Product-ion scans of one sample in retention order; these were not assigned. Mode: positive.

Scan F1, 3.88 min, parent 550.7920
116.0708 [0.09]
133.0602 [0.08]
136.0757 [0.37]
155.0815 [0.31]
169.1329 [0.13]
183.1495 [0.37]
197.1281 [0.11]
211.1429 [0.09]
211.1807 [0.10]
213.0864 [0.20]
213.1223 [0.10]
217.1333 [0.24]
230.1137 [1.00]
231.1156 [0.10]
235.1439 [0.19]
239.1752 [0.09]
240.1713 [0.08]
245.1279 [0.20]
252.1338 [0.17]
263.1380 [0.14]
312.1898 [0.06]
326.2106 [0.05]
337.2230 [0.34]
338.2228 [0.08]
365.2165 [0.20]
366.2230 [0.07]
399.2011 [0.09]
439.2903 [0.09]

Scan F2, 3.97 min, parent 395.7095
103.0520 [0.09]
110.0732 [0.09]
116.0701 [0.12]
119.0494 [0.09]
120.0806 [0.44]
127.0870 [0.13]
136.0755 [1.00]
137.0778 [0.13]
155.0800 [0.29]
156.0818 [0.08]
168.0473 [0.08]
182.0880 [0.13]
183.0910 [0.15]
185.0701 [0.20]
197.0927 [0.08]
217.1340 [0.84]
218.1358 [0.08]
229.1540 [0.29]
233.1290 [0.39]
245.1268 [0.42]
246.1320 [0.14]
252.1478 [0.63]
253.1475 [0.15]
261.1233 [0.35]
262.1248 [0.10]
290.1461 [0.12]
302.1505 [0.09]
318.1442 [0.11]

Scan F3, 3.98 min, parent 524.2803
116.0716 [0.22]
120.0797 [0.21]
130.0659 [0.32]
155.0599 [0.31]
169.0759 [0.70]
169.1325 [0.38]
181.0977 [0.80]
183.1461 [0.17]
197.0686 [0.15]
215.1391 [0.98]
216.1418 [0.14]
217.1328 [0.14]
225.1396 [0.55]
226.1452 [0.16]
229.1541 [0.17]
255.1327 [0.13]
266.1273 [0.35]
282.1590 [0.81]
283.1635 [0.16]
294.1219 [0.14]
310.1543 [1.00]
311.1580 [0.27]
349.2227 [0.15]
395.2271 [0.64]
411.2001 [0.44]
412.2052 [0.12]
474.7441 [0.17]
524.2804 [0.32]

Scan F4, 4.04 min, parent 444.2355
116.0711 [1.00]
120.0805 [0.19]
127.0870 [0.14]
130.0670 [0.17]
136.0743 [0.47]
155.0815 [0.49]
158.0622 [0.13]
169.1332 [0.11]
183.0918 [0.13]
183.1497 [0.32]
184.0781 [0.12]
188.1069 [0.11]
199.1069 [0.17]
217.1330 [0.33]
225.1377 [0.11]
229.1529 [0.15]
233.1299 [0.28]
243.1477 [0.12]
245.1294 [0.28]
252.1326 [0.19]
261.1252 [0.32]
296.1620 [0.14]
301.1896 [0.11]
318.1478 [0.13]
337.2225 [0.34]
399.1974 [0.14]
408.1923 [0.14]
425.2111 [0.12]

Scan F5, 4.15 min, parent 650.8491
116.0685 [0.48]
120.0814 [0.26]
133.0600 [0.23]
136.0771 [0.29]
155.0844 [0.30]
156.0800 [0.21]
173.1250 [0.39]
183.1496 [0.51]
199.1049 [0.31]
201.1211 [0.97]
211.1403 [0.34]
213.0873 [0.32]
213.1238 [0.24]
215.1382 [0.23]
217.1339 [0.39]
225.1612 [0.22]
227.1037 [0.31]
229.1543 [0.29]
230.1127 [1.00]
230.1543 [0.26]
231.1142 [0.22]
244.1262 [0.67]
245.1279 [0.41]
252.1354 [0.31]
300.1903 [0.26]
337.2252 [0.43]
365.2210 [0.42]
399.1978 [0.25]

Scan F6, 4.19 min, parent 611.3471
84.0448 [0.06]
116.0692 [0.06]
120.0807 [0.10]
169.1332 [0.20]
173.1266 [0.05]
195.1136 [0.07]
197.1278 [0.35]
198.1307 [0.08]
201.1202 [0.06]
209.0911 [0.12]
217.1333 [0.13]
229.1533 [0.09]
242.1514 [0.05]
245.1129 [1.00]
246.1162 [0.15]
296.1962 [0.29]
297.1965 [0.06]
314.1811 [0.05]
342.1797 [0.18]
343.1848 [0.07]
355.1614 [0.07]
395.2656 [0.13]
427.2696 [0.08]
455.2617 [0.25]
472.2892 [0.06]
492.3175 [0.09]
583.3251 [0.23]
584.3207 [0.05]

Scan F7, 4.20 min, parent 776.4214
116.0707 [0.23]
147.0778 [0.15]
169.1349 [0.18]
183.1474 [0.21]
197.1288 [0.19]
211.1442 [0.11]
215.1378 [0.22]
229.1557 [0.40]
230.1095 [0.28]
244.1291 [0.13]
245.1137 [1.00]
246.1162 [0.29]
296.1960 [0.21]
297.2024 [0.10]
326.2063 [0.42]
331.1579 [0.12]
342.1792 [0.16]
344.1840 [0.10]
360.1958 [0.11]
365.2156 [0.14]
397.2341 [0.10]
427.2691 [0.11]
480.2751 [0.10]
583.3235 [0.24]
584.3251 [0.15]
626.3605 [0.11]
725.4310 [0.17]
774.3834 [0.25]

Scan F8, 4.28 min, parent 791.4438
110.0719 [0.05]
116.0680 [0.07]
147.0754 [0.15]
155.0628 [0.10]
169.1315 [0.07]
183.1481 [0.06]
213.1209 [0.05]
225.1350 [0.06]
227.1008 [0.05]
229.1549 [0.10]
230.1141 [0.09]
244.1280 [1.00]
245.1279 [0.12]
314.1667 [0.06]
324.2053 [0.14]
326.2080 [0.07]
343.1953 [0.06]
352.1988 [0.63]
353.2007 [0.19]
415.2189 [0.09]
440.2484 [0.12]
441.2430 [0.06]
449.2535 [0.20]
450.2593 [0.08]
520.3334 [0.06]
548.3253 [0.17]
549.3259 [0.06]
791.4455 [0.13]

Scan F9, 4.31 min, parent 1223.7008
102.0523 [0.13]
111.0442 [0.13]
126.0542 [0.27]
170.0816 [1.00]
171.0841 [0.20]
183.1534 [0.14]
188.0911 [0.35]
199.1461 [0.20]
204.0891 [0.16]
213.1258 [0.16]
215.1323 [0.17]
245.1173 [0.17]
327.2121 [0.16]
344.1786 [0.22]
364.1225 [0.72]
365.1232 [0.15]
365.1317 [0.15]
551.2090 [0.31]
552.2172 [0.14]
567.2001 [0.23]
583.3173 [0.28]
682.4003 [0.13]
880.5219 [0.46]
926.5040 [0.47]
927.5003 [0.23]
928.5157 [0.13]
1221.6588 [0.13]
1223.7029 [0.53]

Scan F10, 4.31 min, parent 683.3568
130.0616 [0.30]
155.0775 [0.39]
183.1486 [0.43]
195.1133 [0.88]
209.1654 [0.39]
211.1414 [0.67]
212.1031 [0.27]
213.1249 [0.38]
215.1375 [1.00]
216.1411 [0.34]
217.1274 [0.28]
229.1526 [0.92]
230.1098 [0.43]
244.1273 [0.56]
245.1250 [0.37]
294.1790 [0.39]
326.2019 [0.36]
341.1706 [0.27]
384.2098 [0.37]
409.2427 [0.82]
410.2478 [0.50]
412.2037 [0.29]
423.1590 [0.33]
441.2274 [0.42]
469.2349 [0.46]
470.2325 [0.28]
527.2794 [0.27]
680.2830 [0.28]

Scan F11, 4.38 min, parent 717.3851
169.1331 [0.43]
197.1260 [0.14]
209.0911 [0.08]
217.1319 [0.08]
229.1530 [0.08]
245.1122 [1.00]
246.1172 [0.14]
292.1275 [0.08]
296.1939 [0.08]
310.1389 [0.23]
342.1796 [0.22]
355.1615 [0.13]
381.2108 [0.43]
382.2138 [0.07]
383.2295 [0.07]
409.2077 [0.51]
410.2101 [0.15]
427.2672 [0.07]
455.2617 [0.20]
472.2893 [0.09]
480.2812 [0.12]
508.2722 [0.41]
509.2758 [0.17]
555.3242 [0.10]
583.3209 [0.43]
584.3243 [0.24]
607.3449 [0.12]
682.3843 [0.11]

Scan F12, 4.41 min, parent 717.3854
116.0693 [0.14]
169.1328 [0.37]
197.1269 [0.18]
209.0912 [0.14]
213.1234 [0.15]
217.1338 [0.20]
229.1526 [0.38]
230.1116 [0.34]
244.1290 [0.19]
245.1139 [1.00]
246.1157 [0.16]
263.1354 [0.12]
310.1403 [0.27]
326.2082 [0.20]
342.1813 [0.19]
343.1843 [0.14]
381.2105 [0.27]
382.2123 [0.13]
409.2058 [0.51]
410.2073 [0.18]
455.2646 [0.23]
480.2791 [0.19]
486.2755 [0.13]
508.2769 [0.29]
509.2733 [0.12]
583.3206 [0.38]
584.3223 [0.24]
608.3259 [0.14]

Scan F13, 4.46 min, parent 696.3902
120.0814 [0.13]
141.1041 [0.07]
155.1165 [0.07]
167.1184 [0.07]
181.0992 [0.15]
183.1132 [0.09]
183.1458 [0.09]
195.1119 [0.09]
197.1292 [0.11]
200.1386 [0.38]
217.1338 [0.14]
228.1323 [0.09]
229.1551 [0.09]
245.1130 [1.00]
246.1175 [0.16]
308.1935 [0.09]
314.1842 [0.10]
342.1798 [0.27]
355.1568 [0.12]
409.2436 [0.10]
427.2700 [0.13]
455.2631 [0.16]
472.2887 [0.08]
486.2656 [0.07]
583.3207 [0.30]
584.3248 [0.12]
620.3382 [0.08]
638.3469 [0.10]

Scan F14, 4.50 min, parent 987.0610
116.0686 [0.09]
126.0544 [0.07]
183.1452 [0.08]
197.1226 [0.09]
211.1427 [0.09]
227.1014 [0.08]
229.1512 [0.10]
245.1136 [1.00]
246.1166 [0.21]
308.1963 [0.06]
326.2035 [0.11]
342.1760 [0.10]
344.1790 [0.10]
355.1635 [0.13]
360.1855 [0.10]
365.2200 [0.12]
383.2236 [0.09]
455.2651 [0.07]
472.2800 [0.07]
583.3227 [0.23]
584.3264 [0.10]
621.8745 [0.07]
751.4279 [0.08]
827.4296 [0.26]
828.4269 [0.10]
984.4796 [0.13]
984.5504 [0.07]
985.4915 [0.13]

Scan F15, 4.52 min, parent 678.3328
86.0976 [0.04]
110.0709 [0.03]
116.0707 [0.20]
183.1489 [0.59]
184.1517 [0.10]
197.1266 [0.04]
211.1431 [0.59]
212.1471 [0.05]
215.1390 [0.03]
229.1533 [0.18]
235.1483 [0.04]
240.0504 [0.09]
244.1287 [0.04]
258.0611 [0.19]
271.1404 [0.03]
324.1456 [0.05]
325.1395 [1.00]
326.1432 [0.16]
326.2057 [0.26]
327.2076 [0.06]
353.1330 [0.48]
354.1356 [0.11]
450.1891 [0.18]
535.2661 [0.06]
563.2709 [0.05]
564.2650 [0.03]
676.3231 [0.04]

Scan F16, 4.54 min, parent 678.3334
116.0706 [0.11]
120.0839 [0.05]
129.1036 [0.04]
183.1487 [0.60]
184.1496 [0.07]
211.1440 [0.61]
212.1477 [0.07]
217.1301 [0.04]
229.1534 [0.19]
230.1135 [0.03]
240.0513 [0.06]
244.1285 [0.08]
258.0633 [0.19]
269.0820 [0.04]
325.1396 [1.00]
325.2156 [0.04]
326.1443 [0.21]
326.2075 [0.26]
327.1379 [0.03]
327.2141 [0.06]
344.1660 [0.04]
353.1350 [0.46]
354.1347 [0.09]
450.1859 [0.11]
451.1902 [0.04]
452.1948 [0.04]
563.2718 [0.04]
678.3353 [0.07]

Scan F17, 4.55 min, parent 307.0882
84.0840 [0.04]
94.0508 [0.05]
95.0908 [0.04]
107.0468 [0.04]
110.0697 [0.04]
111.0957 [0.03]
115.9582 [0.04]
125.0037 [0.13]
130.0690 [0.05]
150.0884 [0.05]
167.0583 [0.04]
180.0667 [0.06]
181.0764 [0.09]
182.0102 [0.03]
182.0847 [0.64]
183.0902 [0.29]
184.0897 [0.04]
186.0333 [0.04]
203.0353 [0.03]
207.0279 [0.03]
208.0767 [0.04]
213.0508 [0.08]
214.0591 [0.03]
215.0545 [0.06]
265.0980 [0.05]
275.1133 [0.03]
305.1766 [0.03]
307.0896 [1.00]

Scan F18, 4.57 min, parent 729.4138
116.0737 [0.12]
120.0808 [0.14]
167.1187 [0.12]
183.1126 [0.16]
195.1103 [0.12]
197.1276 [0.13]
199.1069 [0.35]
200.1390 [1.00]
217.1324 [0.15]
227.1023 [0.60]
228.1338 [0.18]
229.1190 [0.17]
245.1284 [0.18]
247.1240 [0.13]
308.1947 [0.15]
342.1820 [0.36]
344.1805 [0.79]
345.1831 [0.15]
391.2289 [0.12]
409.2461 [0.14]
455.2617 [0.24]
456.2643 [0.12]
472.2896 [0.14]
486.2690 [0.12]
583.3209 [0.68]
584.3225 [0.26]
620.3380 [0.13]
638.3484 [0.38]

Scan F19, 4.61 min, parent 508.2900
116.0716 [0.10]
155.0799 [0.04]
156.1008 [0.09]
181.1299 [0.04]
183.1484 [0.05]
196.0833 [0.05]
197.0928 [0.06]
212.1313 [0.04]
227.0682 [0.04]
229.1512 [0.08]
236.1167 [0.04]
245.1149 [0.07]
252.1487 [1.00]
253.1524 [0.26]
255.1388 [0.04]
266.1627 [0.22]
281.1486 [0.25]
282.1514 [0.11]
283.1266 [0.04]
339.1640 [0.04]
342.1856 [0.07]
365.2340 [0.30]
366.2363 [0.06]
393.2277 [0.12]
394.2384 [0.10]
411.2380 [0.22]
412.2419 [0.08]
508.2889 [0.33]

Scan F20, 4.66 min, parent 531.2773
86.0967 [0.24]
110.0742 [0.17]
116.0701 [0.29]
120.0542 [0.13]
120.0782 [0.18]
146.0720 [0.21]
156.0728 [0.23]
156.0876 [0.18]
163.0693 [0.17]
169.0786 [0.15]
182.0790 [0.21]
184.0736 [0.13]
212.1491 [0.15]
227.0986 [0.14]
229.1531 [0.16]
240.1355 [0.16]
251.1377 [0.28]
296.1891 [0.14]
301.1274 [0.13]
304.1820 [0.18]
348.1867 [0.32]
388.2074 [0.14]
418.2001 [0.32]
418.6799 [0.16]
434.2188 [0.28]
461.2748 [0.15]
489.2667 [0.23]
531.2756 [1.00]

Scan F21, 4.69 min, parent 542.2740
86.0986 [0.23]
116.0712 [0.34]
136.0766 [0.73]
141.1007 [0.22]
155.0809 [0.27]
170.0803 [0.23]
183.1113 [0.23]
183.1492 [0.75]
187.1058 [0.38]
188.1030 [0.30]
213.0871 [1.00]
217.1388 [0.29]
229.1563 [0.60]
230.1633 [0.28]
245.1287 [0.22]
261.1282 [0.28]
263.1384 [0.22]
266.1291 [0.61]
280.2309 [0.20]
284.1573 [0.43]
285.1957 [0.22]
312.1546 [0.24]
313.1621 [0.30]
341.1769 [0.22]
364.2277 [0.23]
365.2111 [0.20]
475.2307 [0.32]
540.2772 [0.26]

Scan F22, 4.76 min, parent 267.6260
86.0934 [0.08]
91.0561 [0.07]
93.9755 [0.06]
94.0565 [0.07]
99.0860 [0.07]
110.0716 [0.66]
110.8945 [0.07]
111.0551 [0.06]
112.0277 [0.08]
139.9969 [0.10]
140.0493 [0.25]
158.1070 [0.07]
166.0551 [0.07]
167.0595 [1.00]
168.0655 [0.06]
168.0925 [0.06]
181.0834 [0.07]
185.0707 [0.62]
186.0735 [0.16]
186.2202 [0.09]
195.0581 [0.09]
201.1024 [0.06]
206.0856 [0.08]
212.0836 [0.11]
213.0674 [0.07]
223.1429 [0.10]
224.1484 [0.07]
255.1151 [0.06]

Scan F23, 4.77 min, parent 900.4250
169.0960 [0.06]
191.0834 [0.05]
211.1462 [0.05]
217.0878 [0.05]
219.0754 [1.00]
219.1214 [0.05]
220.0790 [0.14]
226.1193 [0.04]
229.1544 [0.08]
240.1317 [0.05]
244.1248 [0.07]
258.1075 [0.05]
304.1627 [0.18]
305.1675 [0.06]
332.1583 [0.23]
333.1606 [0.05]
382.2001 [0.05]
415.1950 [0.12]
466.2419 [0.09]
484.2161 [0.12]
485.2187 [0.06]
519.7365 [0.04]
531.2411 [0.05]
583.3258 [0.06]
649.3016 [0.18]
649.8131 [0.12]
650.8185 [0.06]
847.4301 [0.04]

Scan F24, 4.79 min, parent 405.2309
130.0627 [0.13]
147.0742 [0.05]
169.1340 [0.03]
195.1490 [0.04]
211.1812 [0.04]
214.1202 [1.00]
215.1216 [0.13]
223.1441 [0.15]
224.1449 [0.04]
227.1029 [0.04]
229.1319 [0.10]
232.1294 [0.06]
243.1492 [0.09]
244.1302 [0.07]
320.1985 [0.04]
324.2025 [0.04]
342.2150 [0.10]
370.2119 [0.03]
391.2706 [0.06]

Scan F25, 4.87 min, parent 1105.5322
115.0915 [0.09]
120.0650 [0.10]
137.1330 [0.12]
147.0822 [0.08]
183.1137 [0.08]
199.1116 [0.08]
206.1028 [0.10]
230.1087 [0.09]
326.1976 [0.08]
344.1836 [0.18]
411.6888 [0.08]
425.2697 [0.09]
425.6757 [0.08]
545.2996 [0.08]
564.2370 [0.08]
611.3419 [0.09]
612.1166 [0.09]
637.5802 [0.08]
750.3574 [0.10]
794.9080 [0.09]
874.6398 [0.08]
912.4816 [0.09]
915.9736 [0.09]
949.6541 [0.10]
1007.4623 [0.09]
1084.5288 [0.10]
1103.5762 [0.08]
1105.5314 [1.00]

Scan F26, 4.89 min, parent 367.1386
84.0839 [0.08]
91.0580 [0.10]
105.0331 [1.00]
106.0357 [0.13]
116.0692 [0.07]
120.0803 [0.11]
124.1121 [0.09]
129.1250 [0.08]
139.0461 [0.10]
146.0372 [0.11]
147.0958 [0.08]
156.0691 [0.11]
158.0981 [0.07]
167.0273 [0.07]
181.0674 [0.07]
185.0909 [0.07]
190.0959 [0.07]
196.0940 [0.10]
213.1304 [0.11]
217.1097 [0.23]
231.1120 [0.08]
241.0867 [0.07]
254.0106 [0.08]
255.0962 [0.07]
297.0330 [0.07]
303.0826 [0.10]
344.9415 [0.07]
367.1401 [0.19]

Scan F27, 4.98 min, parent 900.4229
86.0966 [0.36]
129.0995 [0.12]
159.1084 [0.12]
167.0845 [0.13]
169.1302 [0.26]
191.0827 [0.13]
197.1282 [0.22]
229.1550 [0.21]
237.0868 [1.00]
239.0956 [0.14]
282.1440 [0.11]
304.1578 [0.11]
326.2037 [0.16]
350.1702 [0.56]
372.1341 [0.11]
372.1840 [0.12]
372.7018 [0.12]
433.2095 [0.15]
437.3029 [0.12]
495.2635 [0.14]
502.2188 [0.13]
644.0042 [0.11]
649.3109 [0.13]
649.7936 [0.12]
700.2810 [0.12]
719.3863 [0.11]
725.3485 [0.11]
769.3212 [0.12]

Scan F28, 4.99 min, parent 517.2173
85.0692 [0.04]
116.0704 [0.06]
120.0820 [0.05]
123.1166 [0.06]
129.1029 [0.06]
146.0340 [0.08]
162.0497 [0.05]
187.0606 [0.08]
192.0361 [0.04]
203.0926 [0.05]
225.1894 [0.04]
229.1092 [0.06]
231.1235 [0.06]
257.1021 [0.24]
261.0771 [0.13]
262.0807 [0.06]
275.1139 [0.12]
276.1113 [0.04]
279.0875 [0.08]
289.0671 [0.07]
307.0787 [0.15]
308.0815 [0.08]
356.1473 [0.05]
374.1589 [1.00]
374.2096 [0.10]
375.1633 [0.28]
376.1606 [0.07]
377.1665 [0.05]

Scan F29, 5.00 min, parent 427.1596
133.0634 [0.12]
146.0587 [0.05]
167.0603 [0.24]
168.0557 [0.06]
185.0704 [0.31]
186.0721 [0.08]
195.0563 [0.25]
201.1251 [0.04]
208.1052 [0.04]
213.0663 [0.34]
214.0706 [0.07]
238.0580 [0.04]
238.0975 [0.36]
248.1172 [0.09]
249.1053 [0.04]
264.0747 [0.42]
265.0765 [0.06]
266.1266 [1.00]
267.1294 [0.23]
282.0867 [0.53]
283.0890 [0.07]
306.1203 [0.09]
310.0822 [0.21]
311.0952 [0.06]
324.1333 [0.15]
325.1363 [0.10]
367.1420 [0.08]
382.0929 [0.04]

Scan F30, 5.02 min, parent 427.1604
86.1193 [0.09]
133.0662 [0.41]
147.0832 [0.07]
147.1087 [0.12]
166.0899 [0.11]
167.0595 [0.19]
185.0723 [0.34]
186.0759 [0.09]
186.1417 [0.07]
188.0757 [0.11]
195.0591 [0.27]
213.0653 [0.17]
214.0616 [0.10]
238.0977 [0.16]
239.1009 [0.10]
248.1164 [0.14]
249.1208 [0.11]
252.0480 [0.09]
264.0744 [0.16]
266.1268 [1.00]
267.1330 [0.22]
278.1297 [0.11]
282.0874 [0.26]
292.1593 [0.08]
294.1127 [0.13]
306.1193 [0.10]
307.1416 [0.09]
393.2350 [0.07]

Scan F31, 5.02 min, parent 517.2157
110.0694 [0.05]
115.0857 [0.06]
116.0769 [0.06]
117.0717 [0.09]
120.0788 [0.08]
129.0998 [0.06]
164.0473 [0.07]
187.0600 [0.14]
230.1068 [0.07]
231.1236 [0.08]
235.1112 [0.06]
247.1646 [0.05]
257.1056 [0.09]
259.1376 [0.07]
261.0779 [0.16]
262.0841 [0.06]
264.1114 [0.08]
275.1132 [0.21]
279.0865 [0.09]
289.0751 [0.07]
296.1601 [0.07]
305.1279 [0.07]
307.0825 [0.18]
315.1462 [0.06]
374.1599 [1.00]
374.2737 [0.05]
375.1636 [0.29]
405.2251 [0.06]

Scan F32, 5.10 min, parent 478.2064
86.0990 [0.06]
105.0334 [1.00]
106.0356 [0.12]
110.0712 [0.04]
116.0705 [0.19]
117.0731 [0.04]
129.1018 [0.05]
163.0626 [0.05]
166.1188 [0.04]
175.0628 [0.06]
186.0994 [0.07]
212.1272 [0.16]
213.1234 [0.06]
231.1234 [0.38]
232.1247 [0.14]
233.1958 [0.04]
239.0927 [0.08]
250.0587 [0.19]
259.1179 [0.07]
267.0857 [0.11]
268.0727 [0.27]
279.0857 [0.05]
304.1115 [0.04]
335.1485 [0.69]
336.1495 [0.19]
351.1164 [0.07]
381.1585 [0.05]
478.2054 [0.52]

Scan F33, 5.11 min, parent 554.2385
116.0707 [0.07]
147.0766 [0.09]
147.1104 [0.06]
158.0896 [0.08]
185.0719 [0.07]
185.1315 [0.08]
195.0523 [0.12]
213.0658 [0.08]
214.0785 [0.09]
229.1585 [0.20]
244.1292 [0.10]
245.1391 [0.08]
263.1405 [0.07]
264.1128 [0.50]
265.1180 [0.15]
280.1432 [1.00]
281.1468 [0.29]
292.1105 [0.29]
293.1082 [0.10]
301.1377 [0.08]
308.1370 [0.28]
309.1385 [0.15]
310.1029 [0.08]
326.2018 [0.09]
327.2401 [0.07]
360.1934 [0.09]
374.1731 [0.07]
487.2321 [0.08]

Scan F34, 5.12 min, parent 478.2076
105.0337 [1.00]
106.0357 [0.09]
112.0910 [0.04]
116.0700 [0.07]
121.0276 [0.04]
124.0740 [0.04]
129.1011 [0.04]
145.0508 [0.04]
146.0325 [0.09]
153.0617 [0.03]
186.1066 [0.10]
212.1273 [0.26]
222.0718 [0.07]
231.1228 [0.35]
232.1270 [0.05]
239.0926 [0.07]
240.0817 [0.04]
250.0604 [0.09]
253.1222 [0.04]
259.1186 [0.08]
267.0883 [0.13]
268.0699 [0.21]
269.0778 [0.04]
335.1503 [0.59]
336.1530 [0.16]
351.1100 [0.03]
381.1631 [0.04]
478.2077 [0.30]

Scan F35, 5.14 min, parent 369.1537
157.0943 [0.10]
167.0585 [0.40]
168.0665 [0.15]
174.9915 [0.09]
183.0518 [0.08]
185.0721 [0.44]
195.0582 [0.21]
210.0686 [0.09]
211.0500 [0.20]
213.0662 [0.34]
214.0617 [0.09]
221.1029 [0.17]
229.0627 [0.27]
241.1702 [0.08]
245.9413 [0.08]
248.1181 [0.19]
249.1237 [0.08]
254.1151 [0.12]
257.0584 [0.11]
266.1271 [1.00]
267.1330 [0.25]
267.9339 [0.08]
273.1336 [0.10]
275.1102 [0.09]
303.1203 [0.08]
311.1154 [0.08]
324.1232 [0.08]
355.9625 [0.09]

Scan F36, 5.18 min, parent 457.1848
109.0747 [0.05]
115.0416 [0.06]
120.0834 [0.07]
127.0836 [0.05]
130.0573 [0.07]
133.1035 [0.05]
136.0864 [0.07]
137.0679 [0.07]
161.0776 [0.05]
167.0634 [0.16]
171.0979 [0.06]
185.0719 [0.18]
195.0554 [0.07]
213.0657 [0.23]
219.1561 [0.05]
239.0663 [0.06]
262.1316 [0.06]
264.1129 [1.00]
265.1162 [0.29]
276.1372 [0.05]
290.0734 [0.07]
292.1075 [0.24]
299.0267 [0.06]
305.1651 [0.06]
308.1456 [0.06]
309.6863 [0.06]
340.1756 [0.10]
412.9199 [0.06]

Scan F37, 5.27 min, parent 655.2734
85.0271 [0.11]
110.0713 [0.13]
124.1150 [0.12]
129.0550 [0.12]
155.0908 [0.11]
184.0564 [0.12]
184.0782 [0.12]
212.0783 [0.23]
215.0908 [0.11]
280.1446 [0.22]
294.1248 [0.12]
296.1635 [0.14]
308.1286 [0.19]
323.1215 [0.11]
340.0673 [0.11]
370.9272 [0.11]
380.1061 [0.13]
384.9850 [0.15]
435.8783 [0.14]
462.2484 [0.13]
486.2496 [0.11]
520.7537 [0.11]
550.8701 [0.12]
591.6358 [0.11]
593.7457 [0.12]
596.2533 [0.13]
622.0396 [0.13]
655.2733 [1.00]

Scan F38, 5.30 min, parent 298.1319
84.0785 [0.05]
85.0418 [0.06]
93.0453 [0.05]
94.0585 [0.05]
105.0682 [0.05]
110.0672 [0.09]
123.0830 [0.04]
129.1093 [0.05]
130.0712 [0.04]
131.0863 [0.04]
140.0535 [0.05]
145.0227 [0.05]
152.1407 [0.04]
155.0626 [0.04]
179.0802 [0.04]
197.1225 [0.04]
210.0238 [0.11]
212.1710 [0.04]
230.1017 [0.06]
250.0271 [0.04]
251.0990 [0.04]
256.0843 [0.04]
271.1212 [0.10]
281.0334 [0.04]
282.0510 [0.06]
282.0906 [0.05]
284.1107 [0.04]
298.1330 [1.00]

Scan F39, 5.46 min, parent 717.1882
98.9199 [0.09]
108.0763 [0.11]
116.0673 [0.13]
169.1353 [0.15]
244.1301 [0.13]
263.1592 [0.10]
331.1602 [0.11]
360.1907 [0.15]
400.1035 [0.12]
400.1870 [0.10]
411.1566 [0.10]
586.1364 [0.09]
608.1644 [0.10]
639.1630 [0.11]
640.1519 [0.11]
644.1530 [0.51]
645.1616 [0.34]
646.1581 [0.51]
647.1646 [0.15]
648.1550 [0.14]
657.1635 [0.19]
658.1657 [0.13]
659.1638 [0.30]
660.1655 [0.10]
681.1574 [0.10]
699.1674 [0.16]
704.1451 [0.12]
717.1852 [1.00]

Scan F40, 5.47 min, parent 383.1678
83.0590 [0.16]
84.0802 [0.14]
109.0995 [0.15]
118.0933 [0.18]
120.0943 [0.16]
167.0578 [0.30]
168.9286 [0.19]
185.0421 [0.16]
185.0711 [0.59]
189.0153 [0.14]
189.1449 [0.15]
195.0538 [0.28]
196.0633 [0.26]
212.0826 [0.32]
213.0659 [0.46]
222.0286 [0.14]
225.0868 [0.16]
249.1104 [0.14]
256.0938 [0.15]
259.0895 [0.14]
261.2151 [0.14]
269.1323 [0.23]
280.1410 [1.00]
281.1463 [0.34]
301.0383 [0.20]
319.0492 [0.25]
331.2167 [0.21]
347.0526 [0.15]

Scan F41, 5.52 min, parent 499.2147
103.0517 [0.11]
110.0964 [0.10]
116.0687 [0.18]
120.0817 [0.10]
125.9576 [0.10]
162.0985 [0.13]
209.0771 [0.25]
213.0713 [0.15]
213.1188 [0.11]
223.0926 [0.15]
273.1419 [0.12]
274.1200 [0.11]
280.1559 [0.10]
281.1036 [0.13]
295.1171 [0.26]
299.1107 [0.23]
309.1318 [0.44]
310.1368 [0.20]
313.1244 [0.56]
338.1163 [0.10]
340.1098 [0.12]
358.1166 [0.10]
366.1420 [0.13]
386.1468 [0.10]
395.1649 [0.54]
399.1573 [0.18]
424.1024 [0.10]
499.2155 [1.00]

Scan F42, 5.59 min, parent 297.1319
82.0638 [0.08]
103.0748 [0.09]
105.0692 [0.51]
107.0823 [0.15]
119.0800 [0.09]
123.0829 [0.09]
124.0839 [0.08]
126.9657 [0.07]
128.0431 [0.08]
133.0643 [1.00]
134.0667 [0.19]
141.0715 [0.07]
145.1006 [0.34]
147.0726 [0.07]
168.1415 [0.08]
173.1581 [0.07]
175.1070 [0.08]
177.0086 [0.08]
206.0828 [0.08]
210.1143 [0.08]
211.0143 [0.09]
225.0212 [0.10]
232.1011 [0.08]
236.1615 [0.07]
239.0355 [0.08]
254.1397 [0.07]
263.1076 [0.07]
295.1129 [0.08]

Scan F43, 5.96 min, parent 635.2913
103.0546 [0.14]
119.0739 [0.14]
120.0803 [0.14]
146.0611 [0.14]
149.9276 [0.14]
155.0683 [1.00]
156.0695 [0.15]
157.0964 [0.14]
173.0798 [0.24]
175.1308 [0.16]
225.1287 [0.16]
231.0517 [0.30]
235.2035 [0.14]
241.1123 [0.16]
243.9781 [0.14]
272.8792 [0.18]
312.2307 [0.24]
324.1550 [0.15]
330.2415 [0.26]
339.0710 [0.14]
403.2748 [0.14]
437.1949 [0.28]
438.1947 [0.18]
467.2579 [0.15]
491.6824 [0.14]
509.5427 [0.15]
570.4016 [0.15]
609.7929 [0.19]

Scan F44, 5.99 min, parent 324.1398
85.0655 [0.03]
101.0246 [0.04]
115.0369 [0.04]
123.1156 [0.04]
140.0471 [0.10]
167.0602 [0.93]
168.0622 [0.12]
169.0785 [0.04]
185.0706 [1.00]
186.0723 [0.10]
193.1297 [0.05]
194.0712 [0.04]
195.0540 [0.24]
196.0586 [0.03]
212.0789 [0.11]
213.0661 [0.28]
214.0726 [0.04]
224.0800 [0.09]
262.1360 [0.10]
263.1315 [0.05]
280.1423 [0.64]
281.1457 [0.10]

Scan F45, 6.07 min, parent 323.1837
80.0167 [0.07]
94.0622 [0.08]
95.0596 [0.09]
99.9506 [0.07]
125.0832 [0.06]
140.0486 [0.20]
166.8757 [0.07]
167.0605 [1.00]
169.0810 [0.06]
173.0665 [0.07]
181.0993 [0.07]
185.0701 [0.99]
186.1090 [0.06]
194.0643 [0.06]
195.0569 [0.23]
210.0480 [0.07]
212.0820 [0.13]
213.0666 [0.26]
223.2251 [0.11]
235.1209 [0.07]
241.1421 [0.07]
250.2113 [0.07]
262.1310 [0.29]
278.1017 [0.07]
278.3039 [0.07]
280.1435 [0.52]
305.2526 [0.07]
313.2292 [0.07]

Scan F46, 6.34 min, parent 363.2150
86.0695 [0.13]
137.0640 [0.16]
143.0802 [0.18]
143.0997 [0.13]
154.0647 [0.32]
156.0425 [0.15]
160.0953 [0.13]
169.0978 [0.13]
171.0860 [0.21]
172.0867 [0.26]
177.0511 [0.20]
187.0801 [0.19]
191.0683 [0.15]
193.0871 [0.21]
197.0813 [1.00]
199.0715 [0.19]
201.0868 [0.16]
203.1062 [0.22]
206.1428 [0.13]
207.0685 [0.18]
208.0755 [0.22]
217.0807 [0.14]
231.1017 [0.52]
235.0978 [0.23]
237.1090 [0.25]
251.1284 [0.18]
263.1265 [0.44]
277.0256 [0.13]

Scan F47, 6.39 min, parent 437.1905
111.1124 [0.10]
120.0825 [0.13]
129.1002 [0.11]
131.0908 [0.12]
136.0389 [0.11]
137.0935 [0.11]
161.0954 [0.10]
167.0711 [0.10]
175.9499 [0.12]
185.0693 [0.11]
185.1288 [0.13]
190.0811 [0.11]
203.0183 [0.12]
207.0171 [0.10]
209.1274 [0.10]
210.9682 [0.10]
212.1942 [0.10]
260.1562 [0.11]
280.1413 [0.22]
311.0276 [0.10]
330.1989 [0.12]
351.0898 [0.13]
357.1529 [0.11]
361.2209 [0.12]
369.1416 [0.12]
376.1983 [0.11]
381.7550 [0.14]
437.1935 [1.00]

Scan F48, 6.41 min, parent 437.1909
115.0353 [0.10]
126.0513 [0.10]
140.0041 [0.12]
146.0562 [0.10]
155.0898 [0.12]
156.0791 [0.10]
170.1140 [0.11]
188.8827 [0.11]
215.0850 [0.10]
221.0938 [0.10]
225.0750 [0.11]
229.1569 [0.10]
246.0908 [0.11]
262.0963 [0.11]
270.1051 [0.11]
280.1369 [0.30]
281.0599 [0.10]
283.1265 [0.11]
290.8105 [0.10]
304.1207 [0.10]
311.6905 [0.13]
331.2147 [0.10]
337.7400 [0.10]
357.1506 [0.11]
371.1570 [0.10]
423.1411 [0.10]
435.2934 [0.15]
437.1887 [1.00]

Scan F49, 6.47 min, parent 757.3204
127.0398 [0.06]
128.0657 [0.05]
195.0656 [0.08]
209.0728 [0.06]
213.0717 [0.12]
213.1567 [0.06]
281.0964 [0.09]
295.1136 [0.10]
330.0114 [0.05]
367.1291 [0.08]
381.1515 [0.14]
385.1393 [0.12]
395.1603 [0.11]
399.1672 [0.05]
403.9500 [0.05]
437.1993 [0.07]
439.4883 [0.05]
467.1891 [0.06]
481.2038 [0.15]
482.2034 [0.06]
485.1954 [0.05]
567.2422 [0.15]
572.2330 [0.06]
634.7383 [0.06]
653.2900 [0.10]
657.3083 [0.05]
755.4962 [0.07]
757.3265 [1.00]

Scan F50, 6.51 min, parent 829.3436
155.0725 [0.04]
209.0810 [0.04]
213.0723 [0.06]
281.1007 [0.11]
282.1043 [0.05]
295.1140 [0.07]
299.1036 [0.03]
367.1365 [0.13]
368.1387 [0.05]
381.1495 [0.13]
385.1405 [0.08]
386.1411 [0.05]
453.1747 [0.07]
454.1709 [0.04]
467.1876 [0.14]
468.1940 [0.05]
471.1813 [0.10]
541.2149 [0.03]
553.2249 [0.13]
554.2260 [0.06]
557.2160 [0.11]
639.2562 [0.11]
640.2624 [0.04]
643.2537 [0.07]
725.3002 [0.06]
726.3087 [0.04]
729.2864 [0.07]
829.3408 [1.00]

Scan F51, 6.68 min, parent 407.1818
112.0215 [0.10]
118.9265 [0.12]
130.1073 [0.11]
131.9868 [0.10]
132.0779 [0.11]
137.0563 [0.12]
149.0503 [0.10]
151.1789 [0.15]
165.9682 [0.10]
171.1137 [0.12]
174.1196 [0.11]
185.0910 [0.11]
194.8435 [0.11]
195.0905 [0.11]
217.0164 [0.12]
249.2002 [0.13]
253.0889 [0.10]
254.0338 [0.11]
269.0507 [0.11]
270.9619 [0.10]
290.1229 [0.11]
312.7514 [0.11]
351.9657 [0.10]
352.7045 [0.10]
357.1984 [0.11]
387.2118 [0.13]
388.7192 [0.12]
407.1788 [1.00]

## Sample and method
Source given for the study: environmental samples
Acquired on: maXis
Preparation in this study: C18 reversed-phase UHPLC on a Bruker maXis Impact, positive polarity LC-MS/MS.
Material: bacterial isolate
Setting: cave
Data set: Cave Bacteria Metabolic Profiling
